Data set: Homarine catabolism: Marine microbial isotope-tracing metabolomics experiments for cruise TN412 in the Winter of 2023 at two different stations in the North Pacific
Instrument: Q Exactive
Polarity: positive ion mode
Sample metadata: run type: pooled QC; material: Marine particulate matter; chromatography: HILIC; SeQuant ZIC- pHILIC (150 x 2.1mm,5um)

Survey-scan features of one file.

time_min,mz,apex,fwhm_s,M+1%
2.10,391.209,3.6e4,11,-
2.10,91.051,3.3e4,8,-
2.12,99.056,2.3e5,18,-
2.12,113.071,1.6e5,5,-
2.12,266.160,1.5e5,9,-
2.12,107.071,6.5e4,12,-
2.12,400.916,3.4e4,27,-
2.12,157.097,3.3e4,5,-
2.13,102.067,2.7e5,5,-
2.13,84.056,2.3e5,5,-
2.13,89.072,2.1e5,7,-
2.13,103.087,2.1e5,5,-
2.13,117.066,1.6e5,5,-
2.13,130.087,1.5e5,8,-
2.13,340.259,1.3e5,16,22
2.13,129.103,6.9e4,4,-
2.13,124.076,6.5e4,17,-
2.13,112.421,4.9e4,12,-
2.13,69.045,3.1e4,20,-
2.15,310.186,3.8e4,4,-
2.15,306.191,3.0e4,15,-
2.16,174.113,1.1e5,7,-
2.16,344.207,4.7e4,19,-
2.18,138.092,1.6e5,7,-
2.18,352.197,1.3e5,8,-
2.18,67.042,4.5e4,12,-
2.18,199.181,3.3e4,7,-
2.19,307.116,1.6e5,10,-
2.19,289.128,9.4e4,8,-
2.19,351.217,4.8e4,14,-
2.19,300.165,4.8e4,9,-
2.19,123.117,3.1e4,11,-
2.21,181.026,5.7e4,6,-
2.21,112.062,4.8e4,11,-
2.22,324.166,3.7e4,8,-
2.22,207.102,3.7e4,5,-
2.22,329.121,3.4e4,8,-
2.22,95.019,3.0e4,7,-
2.24,356.192,2.0e5,7,-
2.24,330.191,1.9e5,10,29
2.24,396.275,1.1e5,13,-
2.24,285.133,8.2e4,11,-
2.24,424.865,3.5e4,46,-
2.24,121.065,3.3e4,11,-
2.25,102.092,2.8e5,75,-
2.25,116.017,6.4e4,6,-
2.25,368.243,3.9e4,14,-
2.25,329.150,3.2e4,7,-
2.27,110.061,2.5e5,6,-
2.27,198.149,1.0e5,5,-
2.27,342.176,7.1e4,6,-
2.27,217.155,6.9e4,6,-
2.27,84.081,4.8e4,15,-
2.27,105.045,4.5e4,7,-
2.27,288.144,4.1e4,11,-
2.27,274.165,3.3e4,7,-
2.27,226.180,3.2e4,7,-
2.29,196.155,2.8e5,4,-
2.29,229.107,2.3e5,5,-
2.29,312.166,1.7e5,4,-
2.29,237.124,1.6e5,5,-
2.29,132.102,1.4e5,5,-
2.29,478.317,1.4e5,5,36
2.29,85.077,1.3e5,5,-
2.29,103.087,1.1e5,6,-
2.29,450.285,1.1e5,6,-
2.29,120.081,1.0e5,5,-
2.29,295.166,9.9e4,5,-
2.29,211.097,8.7e4,4,-
2.29,264.144,8.6e4,4,-
2.29,275.113,8.4e4,5,-
2.29,116.071,8.1e4,7,-
2.29,229.155,7.3e4,5,-
2.29,426.197,6.9e4,5,-
2.29,455.241,6.8e4,5,-
2.29,228.171,6.7e4,8,-
2.29,216.160,6.4e4,5,-
2.29,222.124,6.0e4,5,-
2.29,269.100,6.0e4,4,-
2.29,144.102,5.7e4,8,-
2.29,132.066,5.2e4,4,-
2.29,204.123,5.1e4,7,-
2.29,365.196,4.9e4,10,-
2.29,167.107,4.7e4,10,-
2.29,233.112,4.6e4,36,-
2.29,97.065,4.6e4,7,-
2.29,246.170,4.3e4,18,-
2.29,201.112,4.2e4,7,-
2.29,218.139,4.0e4,5,-
2.29,359.229,3.9e4,6,-
2.29,306.264,3.9e4,10,-
2.29,183.102,3.8e4,22,-
2.29,302.160,3.7e4,9,-
2.29,304.176,3.6e4,6,-
2.29,108.081,3.6e4,55,-
2.29,392.243,3.5e4,8,-
2.29,381.191,3.5e4,5,-
2.29,244.155,3.3e4,4,-
2.29,349.201,3.3e4,4,-
2.29,109.065,2.9e4,13,-
